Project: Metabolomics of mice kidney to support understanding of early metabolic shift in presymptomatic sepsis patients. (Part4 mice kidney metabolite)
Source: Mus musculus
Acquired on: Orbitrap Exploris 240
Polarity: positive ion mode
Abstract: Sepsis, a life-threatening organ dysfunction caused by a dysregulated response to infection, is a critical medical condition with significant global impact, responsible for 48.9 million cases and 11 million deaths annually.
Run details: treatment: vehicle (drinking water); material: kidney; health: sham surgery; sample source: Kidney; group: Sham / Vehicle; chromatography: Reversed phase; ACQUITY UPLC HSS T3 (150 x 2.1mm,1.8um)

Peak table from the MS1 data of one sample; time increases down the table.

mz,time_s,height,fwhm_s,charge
321.167,547,6.5e5,3,-
73.084,547,3.1e5,89,-
297.082,547,5.7e5,5,-
745.768,547,2.9e5,4,-
200.201,548,1.1e6,5,-
416.368,549,2.3e6,4,1
421.323,549,7.7e5,3,-
363.320,549,5.6e5,4,-
787.092,549,4.9e5,7,-
750.506,549,4.3e5,3,-
836.861,549,3.2e5,7,-
887.538,549,2.8e5,9,-
440.268,550,2.2e6,4,1
423.241,550,5.7e5,3,-
788.485,550,4.3e5,3,3
749.664,550,3.7e5,3,-
467.205,550,3.2e5,3,-
443.205,551,1.9e6,4,1
336.311,551,1.9e6,4,1
421.223,551,1.1e6,4,-
416.268,551,9.8e5,3,-
247.227,551,7.9e5,5,-
319.284,551,7.2e5,4,-
459.179,551,6.9e5,4,-
784.091,551,3.7e5,6,-
159.982,551,3.5e5,85,-
834.569,551,1.5e6,14,-
749.453,551,8.6e5,7,1
676.652,551,7.3e5,5,-
887.915,551,6.6e5,8,-
748.718,551,6.3e5,4,-
353.266,551,4.3e5,8,-
836.741,551,3.8e5,5,-
255.232,551,3.3e5,7,-
698.265,551,3.0e5,7,-
790.922,552,1.1e6,10,3
749.297,552,8.8e5,7,-
790.813,552,8.6e5,4,-
748.825,552,6.1e5,7,-
427.267,552,5.5e5,5,-
835.218,552,4.8e5,5,-
711.583,552,4.3e5,9,-
326.378,552,4.2e5,3,-
291.253,553,1.2e6,8,-
675.701,553,9.6e5,9,-
945.176,553,9.3e5,6,-
749.612,553,9.1e5,10,-
886.104,553,7.8e5,7,-
747.930,553,7.6e5,9,-
792.200,553,6.3e5,14,-
750.715,553,6.0e5,14,-
711.932,553,6.0e5,13,-
308.280,553,5.1e5,5,-
945.109,553,4.5e5,6,-
750.661,553,4.3e5,7,-
396.332,553,3.5e5,7,-
440.358,553,3.1e5,6,-
709.235,553,3.1e6,10,-
709.335,553,2.8e6,12,1
273.185,553,1.2e6,4,-
790.978,553,7.6e5,11,-
709.686,553,7.5e5,9,-
742.824,553,6.2e5,6,-
790.536,553,5.6e5,7,-
335.279,553,5.3e5,7,-
746.985,553,5.1e5,13,-
352.306,553,5.1e5,7,-
792.087,553,4.9e5,5,-
747.037,553,4.3e5,8,-
790.426,553,4.2e5,5,-
790.369,553,3.8e5,10,-
709.285,554,3.7e6,10,-
788.150,554,3.0e6,11,1
834.158,554,3.0e6,12,-
746.774,554,2.8e6,10,-
834.452,554,2.2e6,9,-
746.299,554,1.1e6,6,-
709.586,554,1.0e6,7,-
675.414,554,9.4e5,10,-
709.035,554,7.1e5,9,-
709.635,554,6.9e5,7,-
712.181,554,6.2e5,13,-
708.533,554,4.9e5,3,-
835.921,554,4.7e5,5,-
838.799,554,4.2e5,5,-
889.914,554,3.7e5,7,-
746.826,555,3.3e6,4,1
787.760,555,1.9e6,10,2
886.292,555,1.7e6,9,-
675.510,555,1.6e6,6,-
886.228,555,1.6e6,8,2
710.434,555,1.5e6,6,1
675.558,555,1.3e6,11,-
749.507,555,1.2e6,7,1
945.508,555,1.2e6,5,-
749.349,555,9.7e5,7,-
886.668,555,8.6e5,8,-
946.775,555,7.6e5,8,-
747.982,555,7.5e5,5,-
835.745,555,6.9e5,14,-
745.724,555,6.5e5,5,-
675.320,555,6.1e5,4,3
675.795,555,6.0e5,12,-
711.282,555,5.3e5,9,2
713.080,555,4.7e5,13,-
830.095,555,4.3e5,7,-
836.979,555,3.3e5,8,-
834.275,555,3.5e6,11,1
834.393,555,2.9e6,10,1
709.185,555,2.5e6,12,1
788.206,555,2.2e6,12,1
945.376,555,1.8e6,9,-
886.167,555,1.6e6,4,-
835.511,555,1.4e6,3,-
749.401,555,1.3e6,5,1
835.626,555,1.2e6,5,-
675.606,555,1.2e6,9,-
747.878,555,1.1e6,9,-
709.536,555,1.0e6,8,-
790.867,555,9.5e5,5,2
945.576,555,9.4e5,9,-
835.863,555,8.2e5,5,-
789.426,555,7.9e5,10,-
791.143,555,7.8e5,7,1
748.930,555,7.6e5,7,-
748.982,555,7.2e5,5,-
889.663,555,6.8e5,5,-
675.367,555,6.7e5,10,-
792.256,555,6.0e5,9,-
834.743,555,5.9e5,6,-
887.480,555,5.7e5,11,-
746.246,555,5.4e5,9,-
887.417,555,5.4e5,10,-
830.154,555,5.3e5,10,-
786.926,555,4.7e5,8,3
791.312,555,4.5e5,9,-
792.310,555,4.4e5,8,-
789.593,555,3.9e5,4,-
710.736,555,3.7e5,10,-
834.334,556,3.8e6,9,1
787.872,556,3.4e6,10,-
380.337,556,3.1e6,4,1
571.418,556,3.1e6,3,1
746.721,556,3.0e6,11,1
313.178,556,2.9e6,5,1
460.294,556,2.9e6,4,1
787.816,556,2.8e6,12,2
886.354,556,2.7e6,6,1
746.405,556,2.7e6,11,-
709.135,556,2.2e6,9,-
202.078,556,2.1e6,9,-
183.174,556,2.0e6,5,-
359.243,556,1.9e6,4,1
835.569,556,1.6e6,7,-
834.511,556,1.5e6,10,-
835.452,556,1.3e6,7,1
747.772,556,1.3e6,5,1
394.280,556,1.3e6,5,-
945.443,556,1.3e6,10,-
487.231,556,1.3e6,4,-
746.880,556,1.2e6,12,-
787.705,556,1.0e6,10,-
833.980,556,1.0e6,7,-
465.249,556,1.0e6,3,-
887.852,556,9.3e5,4,-
886.604,556,9.0e5,9,-
887.604,556,8.6e5,5,-
711.981,556,7.7e5,8,1
712.030,556,7.6e5,10,1
790.756,556,7.5e5,14,3
710.635,556,7.2e5,8,-
363.311,556,7.2e5,3,-
745.771,556,7.2e5,5,-
837.389,556,7.0e5,9,-
783.922,556,6.2e5,4,-
203.086,556,6.0e5,7,-
708.434,556,6.0e5,9,-
791.201,556,5.9e5,13,-
745.511,556,5.5e5,7,-
787.649,556,5.2e5,10,-
790.313,556,5.2e5,8,3
109.101,556,5.0e5,6,-
790.481,556,4.8e5,9,-
318.245,556,4.2e5,3,-
886.789,556,4.2e5,12,-
385.293,556,3.7e5,3,-
95.085,556,3.6e5,7,-
415.210,556,3.4e5,3,-
949.106,556,2.9e5,3,-
788.094,557,3.8e6,10,1
709.386,557,3.1e6,10,1
834.098,557,2.2e6,10,-
789.260,557,1.7e6,11,-
886.542,557,1.5e6,9,1
945.243,557,1.3e6,6,-
834.039,557,1.2e6,14,-
834.629,557,1.2e6,7,-
292.248,557,1.2e6,3,-
788.983,557,1.1e6,5,3
887.666,557,1.0e6,5,-
